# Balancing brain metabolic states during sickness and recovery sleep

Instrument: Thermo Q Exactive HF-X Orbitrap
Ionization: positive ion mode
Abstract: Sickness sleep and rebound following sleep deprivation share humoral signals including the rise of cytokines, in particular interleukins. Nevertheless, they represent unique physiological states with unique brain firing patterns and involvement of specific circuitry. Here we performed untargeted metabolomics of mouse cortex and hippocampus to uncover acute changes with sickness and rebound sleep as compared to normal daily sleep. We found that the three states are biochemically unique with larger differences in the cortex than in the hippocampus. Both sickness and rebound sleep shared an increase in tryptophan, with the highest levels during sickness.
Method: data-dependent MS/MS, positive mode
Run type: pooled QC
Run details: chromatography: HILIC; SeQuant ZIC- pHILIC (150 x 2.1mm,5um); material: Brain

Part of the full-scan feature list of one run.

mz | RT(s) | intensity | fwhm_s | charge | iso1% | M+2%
704.8622 | 1091 | 2.0e6 | 132 | - | - | -
212.0901 | 1093 | 4.1e5 | 24 | - | - | -
98.9841 | 1096 | 1.1e6 | 15 | - | - | -
352.9467 | 1100 | 3.3e5 | 20 | - | - | -
104.0705 | 1102 | 4.1e6 | 13 | - | - | -
122.0811 | 1103 | 2.4e6 | 24 | - | - | -
194.0844 | 1104 | 4.5e6 | 79 | - | - | -
217.9976 | 1104 | 4.1e6 | 13 | - | - | -
135.1015 | 1104 | 3.3e6 | 24 | - | - | -
212.0703 | 1105 | 3.7e5 | 12 | - | - | -
118.0862 | 1109 | 6.5e6 | 8 | - | - | -
104.0705 | 1109 | 3.8e6 | 8 | - | - | -
212.1202 | 1110 | 3.1e5 | 57 | - | - | -
354.9388 | 1110 | 9.8e5 | 141 | - | - | -
176.9667 | 1110 | 6.8e5 | 10 | - | - | -
536.8843 | 1110 | 4.5e5 | 122 | - | - | -
235.9662 | 1113 | 1.6e6 | 98 | - | - | -
124.0869 | 1115 | 8.2e5 | 4 | - | - | -
176.9528 | 1115 | 6.2e5 | 10 | - | - | -
118.0861 | 1116 | 6.4e6 | 17 | - | - | -
194.0844 | 1116 | 4.8e6 | 21 | - | - | -
239.1388 | 1116 | 2.9e6 | 181 | - | - | -
214.0907 | 1116 | 2.7e6 | 163 | - | - | -
122.0811 | 1116 | 2.3e6 | 12 | - | - | -
176.9665 | 1116 | 6.3e5 | 10 | - | - | -
98.9841 | 1120 | 1.2e6 | 18 | - | - | -
213.0983 | 1121 | 4.3e6 | 165 | - | - | -
104.0705 | 1121 | 3.7e6 | 22 | - | - | -
124.0869 | 1121 | 6.6e5 | 23 | - | - | -
728.8063 | 1121 | 5.2e5 | 124 | - | - | -
135.1015 | 1122 | 2.9e6 | 13 | - | - | -
212.0702 | 1122 | 3.2e5 | 17 | - | - | -
132.1018 | 1123 | 2.0e6 | 4 | - | - | -
463.1454 | 1123 | 5.3e5 | 142 | - | - | -
183.1016 | 1123 | 3.4e5 | 199 | - | - | -
122.0811 | 1124 | 2.2e6 | 5 | - | - | -
352.9234 | 1124 | 3.6e5 | 45 | - | - | -
167.1542 | 1125 | 3.7e5 | 32 | - | - | -
176.9756 | 1126 | 6.6e5 | 17 | - | - | -
352.9477 | 1126 | 3.5e5 | 13 | - | - | -
552.8566 | 1127 | 1.4e6 | 93 | - | - | -
550.8680 | 1127 | 5.3e5 | 105 | - | - | -
176.9905 | 1127 | 5.3e5 | 8 | - | - | -
411.9173 | 1127 | 3.9e5 | 135 | - | - | -
141.0909 | 1130 | 4.1e5 | 205 | - | - | -
529.9022 | 1130 | 3.3e5 | 120 | - | - | -
122.0811 | 1130 | 2.1e6 | 4 | - | - | -
143.1066 | 1130 | 1.7e6 | 249 | 1 | 8 | -
552.8442 | 1131 | 1.6e6 | 124 | - | - | -
118.0862 | 1132 | 6.2e6 | 4 | - | - | -
259.9661 | 1132 | 7.4e5 | 120 | - | - | -
176.9668 | 1133 | 6.9e5 | 23 | - | - | -
353.9380 | 1134 | 1.0e6 | 139 | - | - | -
728.8224 | 1134 | 6.7e5 | 58 | - | - | -
212.0891 | 1134 | 4.2e5 | 38 | - | - | -
393.9194 | 1134 | 4.0e5 | 93 | - | - | -
213.0947 | 1134 | 3.6e5 | 159 | - | - | -
352.9245 | 1134 | 3.4e5 | 10 | - | - | -
352.9224 | 1134 | 3.3e5 | 15 | - | - | -
118.0862 | 1135 | 5.3e6 | 4 | - | - | -
212.0902 | 1135 | 4.2e5 | 33 | - | - | -
176.9773 | 1136 | 3.1e5 | 8 | - | - | -
212.1207 | 1136 | 3.1e5 | 18 | - | - | -
176.9758 | 1137 | 6.2e5 | 9 | - | - | -
176.9529 | 1137 | 4.8e5 | 4 | - | - | -
135.1015 | 1137 | 2.7e6 | 6 | - | - | -
376.8927 | 1137 | 1.2e6 | 97 | - | - | -
176.9671 | 1137 | 5.7e5 | 19 | - | - | -
98.9841 | 1138 | 9.4e5 | 16 | - | - | -
176.9907 | 1138 | 5.0e5 | 9 | - | - | -
176.9510 | 1139 | 3.2e5 | 8 | - | - | -
212.1006 | 1140 | 4.2e5 | 16 | - | - | -
104.0705 | 1142 | 3.7e6 | 6 | - | - | -
394.8909 | 1143 | 8.1e5 | 140 | - | - | -
212.0705 | 1143 | 3.2e5 | 21 | - | - | -
574.8259 | 1144 | 3.5e5 | 25 | - | - | -
119.0395 | 1144 | 4.4e5 | 38 | - | - | -
253.9642 | 1144 | 3.6e5 | 60 | - | - | -
124.0968 | 1145 | 2.6e6 | 91 | 1 | 4 | -
115.0753 | 1146 | 1.2e6 | 196 | - | - | -
199.1691 | 1146 | 9.4e5 | 427 | - | - | -
254.9482 | 1146 | 6.4e5 | 123 | - | - | -
118.0862 | 1148 | 6.1e6 | 18 | - | - | -
104.0705 | 1148 | 3.9e6 | 19 | - | - | -
124.0869 | 1148 | 1.2e6 | 6 | - | - | -
143.0395 | 1148 | 5.5e5 | 53 | - | - | -
194.0845 | 1149 | 4.7e6 | 18 | - | - | -
132.1019 | 1149 | 3.2e6 | 61 | - | - | -
135.1015 | 1149 | 2.9e6 | 36 | - | - | -
217.1069 | 1149 | 2.8e6 | 75 | - | - | -
122.0811 | 1149 | 2.7e6 | 35 | 1 | 4 | -
136.0215 | 1149 | 1.6e6 | 319 | - | - | -
220.9350 | 1149 | 9.2e5 | 17 | - | - | -
156.9906 | 1149 | 4.7e5 | 18 | - | - | -
212.1013 | 1150 | 3.3e5 | 24 | - | - | -
236.9377 | 1151 | 4.3e5 | 42 | - | - | -
416.8727 | 1153 | 3.6e5 | 19 | - | - | -
223.0635 | 1155 | 1.2e6 | 12 | - | - | -
276.9302 | 1155 | 5.9e5 | 19 | - | - | -
95.0855 | 1156 | 4.1e5 | 20 | - | - | -
